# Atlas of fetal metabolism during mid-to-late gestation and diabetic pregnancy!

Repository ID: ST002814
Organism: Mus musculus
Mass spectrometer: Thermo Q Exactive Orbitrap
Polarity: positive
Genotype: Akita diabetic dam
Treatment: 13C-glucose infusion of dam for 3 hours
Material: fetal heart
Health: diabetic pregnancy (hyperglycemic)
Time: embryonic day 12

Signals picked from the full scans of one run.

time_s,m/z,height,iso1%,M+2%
568,273.037,1.3e5,28,19
568,267.057,7.6e4,-,-
568,310.113,6.0e4,-,-
568,176.962,5.2e4,-,-
568,308.074,5.0e4,-,-
568,219.005,4.6e4,-,-
568,104.078,4.4e4,-,-
568,276.047,3.4e4,-,-
568,237.016,3.3e4,-,-
568,184.036,3.0e4,-,-
568,316.133,2.9e4,-,-
568,311.117,2.8e4,-,-
568,246.037,2.5e4,-,-
568,312.120,2.5e4,-,-
568,277.051,2.5e4,-,-
568,373.911,2.1e4,-,-
568,309.077,1.8e4,-,-
568,316.040,1.6e4,-,-
568,404.112,1.6e4,-,-
568,222.015,1.4e4,-,-
568,290.064,1.4e4,-,-
568,220.009,1.4e4,-,-
568,357.934,1.4e4,-,-
568,184.067,1.3e4,-,-
568,221.012,1.2e4,-,-
568,310.080,1.2e4,-,-
568,244.118,1.2e4,-,-
568,317.043,1.2e4,-,-
568,311.084,1.1e4,-,-
568,238.019,1.1e4,-,-
571,337.172,2.2e5,26,17
571,343.192,9.6e4,-,-
571,309.166,7.7e4,24,13
571,313.029,7.1e4,32,24
571,240.925,5.7e4,-,-
571,291.048,5.4e4,-,-
571,617.949,3.0e4,49,-
571,618.074,3.0e4,-,-
571,315.186,2.9e4,-,-
571,340.182,2.9e4,-,-
571,198.944,2.4e4,-,-
571,316.961,2.3e4,-,-
571,213.048,2.2e4,-,-
571,380.858,1.9e4,-,-
571,408.107,1.5e4,-,-
571,275.935,1.4e4,-,-
571,706.227,1.3e4,-,-
571,300.984,1.3e4,-,-
571,706.369,1.1e4,-,-
571,201.160,9.6e3,-,-
571,360.884,7.5e3,-,-
575,191.066,1.7e5,10,-
575,353.119,3.8e4,-,-
575,332.054,2.7e4,-,-
575,212.123,2.0e4,-,-
575,359.139,1.8e4,-,-
575,338.015,1.8e4,-,-
575,354.123,1.6e4,-,-
575,226.108,8.0e3,-,-
575,410.030,7.9e3,-,-
575,447.347,7.8e3,-,-
575,384.221,6.1e3,-,-
578,405.009,2.0e5,16,8
578,291.130,1.8e5,22,10
578,590.109,1.0e5,22,12
578,587.099,8.9e4,45,-
578,589.045,7.6e4,37,26
578,226.056,5.2e4,-,-
578,333.059,4.9e4,-,-
578,273.148,3.7e4,-,-
578,589.106,3.6e4,-,-
578,665.039,3.6e4,40,-
578,186.016,3.2e4,-,-
578,502.986,2.4e4,-,-
578,595.065,2.4e4,-,-
578,231.011,2.2e4,-,-
578,428.079,2.1e4,-,-
578,592.054,2.1e4,-,-
578,316.033,1.8e4,-,-
578,205.119,1.6e4,-,-
578,687.022,1.6e4,-,-
578,567.062,1.4e4,-,-
578,416.112,1.3e4,-,-
578,189.135,1.3e4,-,-
578,611.026,1.3e4,-,-
578,254.033,1.2e4,-,-
582,175.144,2.6e5,8,-
582,422.036,1.5e5,16,-
582,117.103,6.6e4,-,-
582,212.137,3.1e4,-,-
582,725.926,2.0e4,-,-
582,366.097,1.7e4,-,-
582,214.971,1.4e4,-,-
582,252.993,1.1e4,-,-
582,166.086,9.5e3,-,-
582,246.985,9.3e3,-,-
582,224.128,7.9e3,-,-
585,529.987,1.5e5,13,-
585,570.999,1.0e5,25,15
585,525.030,5.3e4,-,-
585,538.084,5.0e4,-,-
585,605.980,2.9e4,-,-
585,586.977,2.5e4,-,-
585,348.070,1.8e4,-,-
585,426.991,1.7e4,-,-
585,643.927,1.6e4,-,-
585,567.970,1.6e4,-,-
585,546.999,1.3e4,-,-
585,649.023,1.3e4,-,-
585,206.152,1.3e4,-,-
585,647.936,1.2e4,-,-
585,741.904,1.1e4,-,-
585,545.955,1.1e4,-,-
585,649.942,1.0e4,-,-
588,100.113,1.4e5,7,-
588,178.054,1.4e5,-,-
588,364.065,1.2e5,14,-
588,319.114,8.4e4,-,-
588,427.095,8.3e4,14,-
588,212.012,4.8e4,-,-
588,242.642,4.5e4,27,-
588,135.048,3.3e4,-,-
588,627.948,2.9e4,-,-
588,183.040,2.8e4,-,-
588,303.047,2.4e4,-,-
588,529.969,2.4e4,41,-
588,136.062,2.3e4,-,-
588,134.118,2.3e4,-,-
588,321.058,2.1e4,-,-
588,136.052,1.8e4,-,-
588,386.047,1.8e4,-,-
588,719.091,1.4e4,-,-
588,343.040,1.1e4,-,-
588,221.149,1.1e4,-,-
588,513.020,1.0e4,-,-
588,551.968,9.6e3,-,-
588,567.932,9.5e3,-,-
588,200.184,9.0e3,-,-
588,290.073,7.4e3,-,-
588,213.124,6.5e3,-,-
591,134.045,1.3e5,-,-
591,179.058,5.9e4,-,-
591,199.033,5.9e4,-,-
591,222.109,3.7e4,-,-
591,284.197,3.1e4,-,-
591,212.075,2.7e4,-,-
591,280.114,2.6e4,-,-
591,200.036,2.0e4,-,-
591,790.015,1.9e4,-,-
591,260.053,1.9e4,-,-
591,180.061,1.8e4,-,-
591,504.323,1.8e4,-,-
591,223.112,1.6e4,-,-
591,710.221,1.5e4,-,-
591,402.056,1.5e4,-,-
591,372.545,1.4e4,-,-
591,266.054,1.4e4,-,-
591,621.445,1.4e4,-,-
591,296.258,1.2e4,-,-
591,281.267,1.1e4,-,-
591,201.040,1.1e4,-,-
591,115.123,6.9e3,-,-
591,128.071,6.7e3,-,-
591,271.227,6.6e3,-,-
591,191.164,6.2e3,-,-
595,243.027,2.2e5,20,12
595,284.084,2.0e5,-,-
595,281.074,1.3e5,21,23
595,267.057,1.1e5,-,-
595,257.153,1.1e5,11,-
595,744.083,1.1e5,25,-
595,521.067,9.3e4,40,29
595,289.039,9.3e4,-,-
595,264.047,7.8e4,-,-
595,375.115,7.2e4,-,-
595,231.036,6.8e4,-,-
595,286.029,6.4e4,27,17
595,212.131,5.6e4,-,-
595,543.049,5.3e4,-,-
595,249.047,5.2e4,-,-
595,212.177,5.2e4,-,-
595,527.087,4.8e4,-,-
595,207.006,4.6e4,-,-
595,228.026,4.4e4,-,-
595,298.993,4.4e4,-,-
595,127.039,4.2e4,-,-
595,768.033,3.9e4,-,-
595,472.125,3.8e4,-,-
595,524.077,3.4e4,46,-
595,402.978,3.3e4,-,-
595,494.107,3.1e4,-,-
595,364.100,3.0e4,-,-
595,246.037,2.8e4,-,-
595,98.985,2.6e4,-,-
595,262.139,2.5e4,-,-
595,339.014,2.3e4,-,-
595,709.935,2.2e4,-,-
595,360.996,1.9e4,-,-
595,621.319,1.8e4,-,-
595,340.010,1.7e4,-,-
595,431.143,1.7e4,-,-
595,710.079,1.5e4,-,-
595,503.104,1.4e4,-,-
595,621.570,1.3e4,-,-
595,710.364,1.0e4,-,-
595,213.026,1.0e4,-,-
595,192.160,7.9e3,-,-
595,140.021,6.9e3,-,-
598,243.074,1.8e5,7,-
598,304.161,1.2e5,12,-
598,147.113,7.9e4,-,-
598,290.146,4.9e4,-,-
598,277.103,4.1e4,-,-
598,305.001,3.6e4,-,-
598,211.035,2.7e4,-,-
598,204.148,2.3e4,-,-
598,301.152,2.1e4,-,-
598,139.123,1.1e4,-,-
598,173.129,9.0e3,-,-
598,424.960,7.6e3,-,-
602,327.080,1.2e5,13,-
602,276.155,9.7e4,13,-
602,350.156,7.1e4,-,-
602,408.161,4.6e4,-,-
602,343.054,3.4e4,-,-
602,351.069,2.3e4,-,-
602,538.168,1.8e4,-,-
602,210.040,1.2e4,-,-
602,709.792,1.2e4,-,-
602,475.203,1.1e4,-,-
602,373.050,9.7e3,-,-
602,315.049,8.5e3,-,-
602,201.113,8.2e3,-,-
605,265.056,4.1e4,-,-
605,187.000,1.8e4,-,-
605,404.026,1.6e4,-,-
605,297.917,1.5e4,-,-
605,145.097,1.0e4,-,-
605,297.961,7.1e3,-,-
605,297.039,7.0e3,-,-
609,218.984,6.4e4,-,-
609,262.907,2.7e4,-,-
609,158.922,2.2e4,-,-
609,260.011,2.2e4,-,-
609,336.140,2.0e4,-,-
609,300.892,1.5e4,-,-
609,380.858,9.2e3,-,-
609,180.904,9.0e3,-,-
609,278.910,7.5e3,-,-
609,242.999,6.8e3,-,-
609,195.969,6.7e3,-,-
609,176.924,6.1e3,-,-
612,142.948,1.5e5,-,-
612,291.082,1.4e5,11,-
612,313.064,7.5e4,-,-
612,192.050,6.2e4,-,-
612,217.950,4.3e4,-,-
612,164.930,3.7e4,-,-
612,203.007,3.5e4,-,-
612,220.925,2.8e4,-,-
612,290.098,2.4e4,-,-
612,128.954,1.9e4,-,-
612,329.038,1.8e4,-,-
612,394.146,1.4e4,-,-
612,354.036,1.4e4,-,-
612,410.031,1.3e4,-,-
612,239.932,1.3e4,-,-
612,308.109,1.2e4,-,-
612,201.973,1.0e4,-,-
612,177.958,1.0e4,-,-
612,162.929,1.0e4,-,-
612,144.928,9.1e3,-,-
612,183.975,7.7e3,-,-
612,256.059,7.7e3,-,-
616,340.081,5.8e4,-,-
616,667.170,1.9e4,-,-
619,306.093,1.8e4,-,-
619,190.050,1.4e4,-,-
619,112.051,7.6e3,-,-
619,221.017,6.7e3,-,-
619,79.030,6.5e3,-,-
623,250.051,1.6e5,7,6
623,164.128,1.1e5,-,-
623,212.130,8.7e4,-,-
623,382.201,6.6e4,13,-
623,70.571,5.5e4,-,-
623,146.165,4.3e4,-,-
623,238.038,3.7e4,-,-
623,399.145,3.6e4,-,-
623,212.053,3.3e4,-,-
623,315.186,2.9e4,-,-
623,673.091,2.8e4,-,-
623,132.102,2.3e4,-,-
623,212.135,2.0e4,-,-
623,203.184,2.0e4,-,-
623,142.086,1.8e4,-,-
623,254.161,1.7e4,-,-
623,171.138,1.5e4,-,-
623,244.191,1.4e4,-,-
623,771.065,1.4e4,-,-
623,320.218,1.3e4,-,-
623,333.086,1.2e4,-,-
623,173.137,1.2e4,-,-
623,367.146,1.1e4,-,-
623,320.109,1.1e4,-,-
623,220.182,1.0e4,-,-
623,612.072,1.0e4,-,-
623,116.107,9.6e3,-,-
623,198.113,9.4e3,-,-
623,447.347,9.3e3,-,-
623,189.123,8.8e3,-,-
623,212.342,8.7e3,-,-
623,133.061,8.6e3,-,-
623,104.083,8.4e3,-,-
623,187.108,8.4e3,-,-
623,173.117,8.2e3,-,-
623,342.170,8.0e3,-,-
623,183.102,7.8e3,-,-
623,279.093,6.9e3,-,-
623,142.123,6.7e3,-,-
623,216.160,6.2e3,-,-
623,299.258,6.0e3,-,-
623,129.066,5.8e3,-,-
626,651.110,1.3e5,26,21
626,276.196,1.1e5,18,-
626,657.124,9.0e4,23,-
626,308.082,9.0e4,44,-
626,277.103,8.8e4,17,-
626,824.247,7.0e4,33,-
626,590.090,6.9e4,22,-
626,212.106,6.7e4,-,-
626,669.080,5.3e4,59,63
626,212.178,5.2e4,-,-
626,919.236,4.8e4,-,-
626,749.081,4.6e4,30,-
626,313.176,3.8e4,21,-
626,632.133,3.8e4,-,-
626,86.061,2.9e4,-,-
626,228.123,2.6e4,-,-
626,176.092,2.4e4,-,-
626,326.057,2.4e4,-,-
626,153.288,2.2e4,-,-
626,643.125,2.2e4,-,-
626,979.214,2.1e4,103,-
626,692.111,1.9e4,-,-
626,166.108,1.8e4,-,-
626,484.116,1.8e4,-,-
626,969.725,1.7e4,-,-
626,322.077,1.7e4,-,-
626,691.136,1.4e4,-,-
626,212.069,1.4e4,-,-
626,274.176,1.3e4,-,-
626,634.110,1.2e4,-,-
626,439.211,1.1e4,-,-
626,128.107,1.0e4,-,-
626,158.097,1.0e4,-,-
626,218.139,9.9e3,-,-
626,207.125,9.9e3,-,-
626,421.322,9.7e3,-,-
626,201.124,9.3e3,-,-
626,175.119,8.9e3,-,-
626,206.103,8.4e3,-,-
626,370.234,8.3e3,-,-
626,462.146,8.2e3,-,-
626,159.124,7.8e3,-,-
626,113.108,7.7e3,-,-
626,200.201,7.4e3,-,-
626,135.081,7.4e3,-,-
626,99.056,7.4e3,-,-
626,158.165,7.3e3,-,-
626,238.092,7.3e3,-,-
626,185.154,7.0e3,-,-
626,349.136,7.0e3,-,-
626,225.123,7.0e3,-,-
629,212.062,9.2e4,8,-
629,612.128,8.6e4,-,-
629,298.187,4.9e4,-,-
629,556.138,3.6e4,-,-
629,240.142,3.5e4,-,-
629,755.095,2.8e4,-,-
629,134.967,2.6e4,-,-
629,212.079,1.8e4,-,-
629,195.025,1.8e4,-,-
629,432.238,1.7e4,-,-
629,211.003,1.7e4,-,-
629,186.124,1.4e4,-,-
629,218.150,1.4e4,-,-
629,252.029,1.4e4,-,-
629,228.196,1.3e4,-,-
629,156.102,1.2e4,-,-
629,249.196,1.1e4,-,-
629,232.985,1.1e4,-,-
629,198.124,1.0e4,-,-
629,288.253,9.7e3,-,-
629,184.134,8.5e3,-,-
629,114.055,8.3e3,-,-
629,156.949,7.8e3,-,-
629,171.089,7.3e3,-,-
629,150.076,7.1e3,-,-
629,104.043,7.0e3,-,-
